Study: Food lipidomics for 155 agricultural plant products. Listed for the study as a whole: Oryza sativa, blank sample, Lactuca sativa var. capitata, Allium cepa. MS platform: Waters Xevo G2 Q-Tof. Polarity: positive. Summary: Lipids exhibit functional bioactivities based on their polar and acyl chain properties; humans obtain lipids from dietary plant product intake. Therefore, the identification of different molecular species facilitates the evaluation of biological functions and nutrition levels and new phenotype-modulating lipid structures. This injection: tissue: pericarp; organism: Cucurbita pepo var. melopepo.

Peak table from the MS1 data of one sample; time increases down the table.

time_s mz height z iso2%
98 316.283 7.0e2 - -
98 199.169 4.8e2 - -
98 284.326 3.8e2 - -
98 275.258 2.7e2 - -
98 258.115 2.5e2 - -
99 190.957 5.2e2 - -
99 482.322 3.2e2 - -
99 344.297 2.9e2 - -
99 169.085 2.7e2 - -
99 149.025 4.1e2 - -
99 139.048 3.0e2 - -
100 644.474 3.8e2 - -
100 298.266 3.5e2 - -
100 269.204 2.8e2 - -
100 207.159 2.8e2 - -
101 272.261 6.1e2 - -
101 170.131 6.0e2 - -
101 688.510 5.0e2 - -
101 522.337 3.0e2 - -
101 295.230 2.5e2 - -
101 188.960 9.4e2 - -
101 962.510 8.2e2 - -
101 199.172 3.4e2 - -
101 190.957 6.1e2 - -
102 478.293 9.9e2 1 -
102 170.129 6.9e2 1 -
102 963.014 4.0e2 - -
102 146.980 2.6e2 - -
102 409.275 9.1e2 - -
102 171.149 5.3e2 - -
102 962.752 4.6e2 - -
102 228.234 1.2e3 - -
102 302.311 6.5e2 - -
103 1282.354 6.0e2 1 -
103 583.421 4.7e2 - -
103 199.176 3.6e2 - -
103 962.022 1.1e3 - -
103 521.335 1.0e3 - -
103 961.754 7.0e2 2 -
103 962.527 5.4e2 - -
